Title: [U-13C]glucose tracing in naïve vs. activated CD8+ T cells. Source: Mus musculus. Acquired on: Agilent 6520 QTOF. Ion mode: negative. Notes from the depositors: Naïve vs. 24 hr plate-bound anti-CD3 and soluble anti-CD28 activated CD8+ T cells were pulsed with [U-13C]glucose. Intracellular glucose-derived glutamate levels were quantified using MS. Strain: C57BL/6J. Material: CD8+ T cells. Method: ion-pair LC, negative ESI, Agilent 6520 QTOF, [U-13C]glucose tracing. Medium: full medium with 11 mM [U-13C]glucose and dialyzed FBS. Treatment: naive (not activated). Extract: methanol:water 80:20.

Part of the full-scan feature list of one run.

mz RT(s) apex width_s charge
143.034 216 1.4e3 7 -
539.027 216 1.2e3 16 -
227.966 216 2.0e3 13 -
191.013 216 1.3e3 4 -
142.995 216 1.1e3 10 -
151.003 216 1.1e3 3 -
230.055 217 2.3e3 18 -
337.014 217 2.2e3 9 -
287.006 217 2.2e3 8 -
275.003 217 2.0e3 7 -
379.010 217 1.9e3 28 -
293.183 217 1.7e3 5 -
133.008 217 1.6e3 10 -
555.031 217 1.4e3 26 -
293.007 217 1.4e3 10 -
134.963 217 2.8e3 7 -
367.010 217 2.1e3 13 1
385.014 217 1.9e3 4 -
491.024 217 1.6e3 10 -
277.002 217 3.0e3 19 -
463.025 217 2.2e3 29 -
439.020 217 1.8e3 28 -
581.009 217 1.6e3 11 -
459.025 217 1.6e3 9 -
365.019 217 1.5e3 6 -
301.015 217 2.4e3 11 -
313.015 217 1.8e3 17 -
377.014 217 1.8e3 4 -
473.024 217 1.7e3 3 -
242.999 217 1.5e3 4 -
571.031 217 1.3e3 25 -
549.024 217 1.3e3 26 -
573.033 217 1.2e3 10 -
265.150 218 3.1e3 4 1
295.024 218 2.8e3 6 -
217.017 218 2.3e3 5 -
347.011 218 1.8e3 10 -
409.019 218 1.7e3 13 -
389.016 218 1.7e3 8 -
475.020 218 1.6e3 12 -
553.030 218 1.3e3 8 -
116.002 218 1.2e3 6 -
369.012 218 2.3e3 10 -
455.018 218 2.1e3 12 -
453.020 218 1.6e3 23 -
503.025 218 1.4e3 3 -
517.022 218 1.4e3 36 -
539.033 218 1.2e3 2 -
261.013 218 1.1e3 5 -
575.028 218 1.1e3 7 -
316.940 218 1.1e3 3 -
305.012 218 2.1e3 13 -
325.006 218 2.1e3 8 -
247.003 218 2.0e3 6 -
487.021 218 1.8e3 30 -
443.022 218 1.6e3 3 -
537.028 218 1.4e3 4 -
191.008 218 1.3e3 2 -
505.027 218 1.3e3 2 -
587.031 218 1.1e3 8 -
609.036 218 1.1e3 14 -
331.014 218 2.5e3 5 -
461.021 218 1.7e3 31 -
153.004 218 1.7e3 4 -
221.000 218 1.5e3 13 -
489.022 218 1.4e3 12 -
243.002 218 1.3e3 4 -
135.007 218 1.2e3 2 -
207.005 218 1.2e3 5 -
349.013 219 2.5e3 14 1
531.011 219 1.9e3 25 -
411.016 219 1.9e3 27 -
271.010 219 1.5e3 10 -
557.026 219 1.1e3 21 -
317.009 219 3.5e3 18 -
279.061 219 3.1e3 7 -
319.008 219 2.4e3 10 -
481.018 219 2.2e3 30 -
445.021 219 2.1e3 42 1
279.002 219 1.6e3 2 -
509.027 219 1.5e3 16 -
341.009 219 2.8e3 27 -
323.011 219 2.7e3 59 -
281.012 219 2.2e3 3 -
363.021 219 2.1e3 18 -
383.021 219 1.8e3 2 -
495.026 219 1.8e3 14 -
407.013 219 1.8e3 16 -
519.022 219 1.6e3 2 -
213.001 219 1.5e3 13 -
275.008 219 1.5e3 6 -
381.017 219 2.7e3 8 -
289.014 219 1.9e3 2 -
189.030 219 1.8e3 4 -
353.010 219 1.7e3 14 -
459.019 219 1.5e3 2 -
255.008 219 1.5e3 3 -
403.013 219 1.5e3 2 -
227.970 219 1.4e3 2 -
299.017 220 2.9e3 35 -
387.020 220 2.1e3 15 -
437.019 220 2.0e3 15 -
393.017 220 1.9e3 3 -
457.020 220 1.7e3 13 -
397.015 220 1.7e3 5 -
295.020 220 2.4e3 1 -
431.016 220 2.3e3 37 -
419.018 220 2.3e3 18 -
383.015 220 2.0e3 10 -
345.011 220 1.9e3 3 -
539.025 220 1.2e3 8 -
333.016 220 2.1e3 3 -
273.019 220 2.1e3 2 -
303.008 220 2.0e3 15 -
225.004 220 1.9e3 20 -
467.018 220 1.7e3 51 -
371.015 220 1.7e3 10 -
101.023 220 1.5e3 3 -
447.025 220 1.4e3 3 -
535.024 220 1.2e3 14 -
393.012 220 1.9e3 3 -
283.012 220 1.7e3 4 -
429.016 220 1.6e3 4 -
511.026 220 1.4e3 12 -
413.023 221 2.3e3 29 1
369.014 221 1.9e3 10 -
493.025 221 1.7e3 9 1
133.009 221 1.6e3 5 -
479.024 221 1.6e3 10 -
485.017 221 1.5e3 2 -
523.024 221 1.5e3 17 -
577.035 221 1.4e3 19 -
303.002 221 2.4e3 1 -
327.007 221 2.2e3 1 1
321.012 221 1.6e3 1 -
427.024 221 1.6e3 1 -
205.008 221 1.5e3 4 -
191.013 221 1.3e3 9 -
525.029 221 1.3e3 4 -
172.043 221 3.1e3 23 -
449.017 221 2.2e3 14 -
325.009 221 2.0e3 4 -
395.017 221 2.0e3 4 -
265.004 221 1.9e3 2 -
475.024 221 1.7e3 27 -
229.009 221 1.6e3 2 -
255.011 221 1.6e3 5 -
577.029 221 1.3e3 2 -
237.003 221 2.2e3 5 -
287.009 221 2.1e3 8 -
375.012 221 2.1e3 27 -
507.025 221 1.4e3 17 -
533.027 221 1.4e3 17 -
215.005 221 1.2e3 6 -
583.033 221 1.2e3 24 -
567.028 221 1.1e3 5 -
591.037 221 1.1e3 8 -
217.019 222 2.6e3 6 -
433.020 222 1.8e3 12 -
499.021 222 1.7e3 21 -
505.022 222 1.6e3 24 -
427.021 222 1.5e3 3 -
403.018 222 1.4e3 14 -
551.034 222 1.4e3 2 -
173.025 222 1.3e3 4 -
171.044 222 1.1e3 3 -
135.973 222 1.1e3 4 -
383.017 222 2.0e3 11 -
343.012 222 2.0e3 8 -
257.004 222 1.7e3 7 -
549.026 222 1.3e3 21 -
301.017 222 2.0e3 7 -
531.015 222 1.8e3 5 -
283.008 222 1.5e3 2 -
559.033 222 1.4e3 23 -
227.972 222 1.3e3 2 -
573.026 222 1.2e3 2 -
316.939 222 1.2e3 3 -
170.997 222 1.2e3 3 -
483.022 222 1.6e3 33 -
279.002 222 1.5e3 1 -
525.021 222 1.2e3 2 -
513.027 223 2.1e3 26 -
281.015 223 1.9e3 4 -
473.019 223 1.7e3 8 -
131.032 223 1.5e3 13 -
497.025 223 1.5e3 9 -
247.061 223 1.4e3 2 -
261.020 223 1.3e3 1 -
241.010 223 2.5e3 10 -
509.030 223 1.6e3 10 -
563.025 223 1.6e3 5 -
501.021 223 1.3e3 2 -
595.031 223 1.3e3 14 -
153.869 223 1.2e3 17 -
585.031 223 1.1e3 18 -
613.031 223 1.1e3 26 -
89.005 223 3.6e3 23 -
377.017 223 1.7e3 8 -
545.028 223 1.7e3 36 -
519.023 223 1.6e3 2 -
489.021 223 1.5e3 14 -
116.004 223 1.2e3 34 -
565.031 223 1.2e3 19 -
593.032 223 1.2e3 30 -
589.031 223 1.1e3 8 -
417.015 223 2.1e3 25 -
423.015 223 1.9e3 8 -
239.006 223 1.4e3 17 -
134.053 223 1.4e3 9 -
601.033 223 1.2e3 13 -
389.014 224 1.9e3 6 -
327.007 224 1.7e3 1 -
561.029 224 1.3e3 20 -
325.009 224 1.9e3 23 -
219.006 224 1.8e3 3 -
479.024 224 1.5e3 8 -
537.031 224 1.5e3 17 -
631.014 224 1.1e3 4 -
325.010 224 1.7e3 2 -
581.015 224 1.3e3 1 -
459.021 224 1.6e3 1 -
223.005 224 1.6e3 2 -
427.027 224 1.6e3 2 -
447.025 224 1.5e3 4 -
321.009 224 2.0e3 3 -
327.011 224 1.9e3 2 -
345.013 224 1.8e3 1 -
289.012 224 1.7e3 13 -
237.005 224 1.6e3 8 -
485.021 224 1.4e3 20 -
271.010 224 1.3e3 15 -
557.035 224 1.2e3 3 -
301.015 225 1.7e3 4 -
269.005 225 1.6e3 2 -
189.035 225 1.5e3 4 -
551.027 225 1.3e3 18 -
441.021 225 1.6e3 9 -
493.027 225 1.6e3 5 -
229.005 225 1.4e3 6 -
207.008 225 1.2e3 3 -
399.017 225 2.8e3 30 -
427.021 225 1.5e3 3 -
265.006 225 1.5e3 4 -
167.017 225 1.1e3 13 -
395.017 225 1.9e3 6 -
253.003 225 1.8e3 8 -
393.014 225 1.8e3 11 -
165.011 225 1.6e3 1 -
265.149 225 1.3e3 5 -
135.012 225 1.1e3 2 -
203.052 226 2.2e3 5 -
333.011 226 1.7e3 3 -
295.019 226 1.6e3 5 -
505.029 226 1.4e3 4 -
170.999 226 1.2e3 2 -
265.153 226 1.1e3 4 -
547.031 226 1.3e3 14 -
515.032 226 1.3e3 1 -
275.094 226 1.1e3 1 -
323.011 226 2.1e3 6 1
377.015 226 1.8e3 2 -
210.992 226 1.7e3 2 -
397.016 226 1.7e3 7 -
459.024 226 1.5e3 3 -
447.022 226 1.5e3 18 -
193.004 226 1.5e3 6 -
263.011 226 1.5e3 4 -
142.994 226 1.1e3 2 -
487.026 226 1.6e3 5 1
347.009 226 1.6e3 6 -
491.024 226 1.6e3 9 -
407.016 226 1.5e3 8 -
503.029 226 1.1e3 7 -
645.020 226 1.1e3 3 -
135.008 227 1.2e3 9 -
385.010 227 1.9e3 6 -
443.020 227 1.7e3 11 -
251.009 227 1.7e3 3 -
279.062 227 1.5e3 3 -
353.013 227 1.4e3 3 -
349.016 227 2.9e3 20 -
501.026 227 1.4e3 9 -
529.027 227 1.3e3 10 -
573.033 227 1.2e3 17 -
421.022 227 1.4e3 8 -
215.061 227 1.1e3 1 -
401.015 228 1.8e3 4 -
559.029 228 1.1e3 2 -
331.016 228 2.3e3 8 -
273.013 228 2.1e3 6 -
333.011 228 2.0e3 5 -
429.019 228 1.7e3 17 -
345.014 228 1.7e3 6 -
483.028 228 1.5e3 6 -
515.028 228 1.4e3 4 -
497.029 228 1.4e3 6 -
547.026 228 1.1e3 5 -
355.014 228 2.2e3 4 -
329.008 228 1.5e3 5 -
379.013 228 1.5e3 4 -
159.038 228 1.5e3 6 -
631.021 228 1.1e3 2 -
519.028 228 1.5e3 22 -
409.019 228 1.5e3 6 -
581.011 228 1.4e3 7 -
359.011 229 2.0e3 13 -
189.034 229 1.6e3 3 -
275.006 229 1.4e3 4 -
279.000 229 1.3e3 2 -
553.031 229 1.2e3 25 -
367.012 229 2.6e3 31 -
353.010 229 1.6e3 5 -
495.032 229 1.5e3 2 -
509.030 229 1.4e3 10 1
503.022 229 1.1e3 2 -
621.034 229 1.1e3 10 -
343.010 229 1.6e3 2 -
559.035 229 1.4e3 2 -
251.006 229 1.3e3 2 -
293.006 229 1.2e3 4 -
140.997 229 1.1e3 5 -
351.013 230 2.1e3 12 -
308.119 230 3.1e3 7 -
327.011 230 1.7e3 15 -
365.021 230 1.4e3 2 -
257.008 230 1.3e3 4 -
347.016 230 1.4e3 2 -
371.011 230 1.4e3 4 -
601.035 230 1.3e3 5 -
337.015 230 1.8e3 4 -
295.017 230 1.7e3 2 -
531.017 230 1.6e3 6 -
505.023 230 1.3e3 9 -
217.025 231 1.9e3 9 -
397.016 231 1.5e3 4 -
477.031 231 1.4e3 3 -
189.035 231 1.7e3 2 -
181.001 231 1.6e3 9 -
309.115 231 1.5e3 6 -
283.009 231 1.4e3 4 -
497.024 231 1.3e3 5 -
537.022 231 1.2e3 1 -
587.032 231 1.1e3 16 -
575.036 231 1.1e3 11 -
479.023 231 1.4e3 3 -
567.030 231 1.3e3 11 -
603.030 231 1.2e3 22 -
173.031 232 1.7e3 2 -
293.009 232 1.2e3 1 -
521.028 232 1.1e3 8 -
162.999 232 1.8e3 11 -
311.014 232 1.7e3 3 -
503.022 232 1.4e3 4 -
429.023 232 1.3e3 4 -
595.035 232 1.3e3 2 -
419.022 232 1.9e3 7 -
273.023 232 1.7e3 2 -
203.046 232 1.6e3 1 -
551.029 232 1.3e3 8 -
515.029 232 1.1e3 1 -
248.996 232 2.1e3 3 -
401.022 232 1.6e3 5 -
369.017 232 1.5e3 5 -
541.031 232 1.4e3 26 -
191.016 232 1.3e3 4 -
517.026 232 1.2e3 16 1
545.035 232 1.2e3 2 -
180.999 233 1.5e3 2 -
237.002 233 1.5e3 1 -
533.032 233 1.3e3 11 -
245.001 233 2.2e3 3 -
423.016 233 1.8e3 17 -
415.026 233 1.6e3 3 -
407.020 233 1.5e3 6 -
443.021 233 1.4e3 9 -
236.097 233 1.8e3 4 -
281.011 233 1.6e3 4 -
220.999 233 1.2e3 3 -
381.017 233 2.4e3 15 -
495.027 233 1.6e3 3 -
101.022 233 1.4e3 13 -
539.030 233 1.2e3 10 -
465.026 233 1.2e3 2 -
159.029 233 1.2e3 4 -
275.006 233 1.2e3 4 -
591.035 233 1.1e3 10 -
573.027 233 1.1e3 2 -
535.027 234 1.3e3 10 -
581.008 234 1.2e3 2 -
118.993 234 1.1e3 13 -
483.024 234 1.5e3 14 -
347.014 234 1.4e3 6 -
525.026 234 1.3e3 13 -
595.028 234 1.1e3 19 -
295.022 234 2.0e3 4 -
481.016 234 1.9e3 3 -
226.012 234 1.9e3 10 -
303.009 234 1.7e3 1 -
287.016 234 1.6e3 2 -
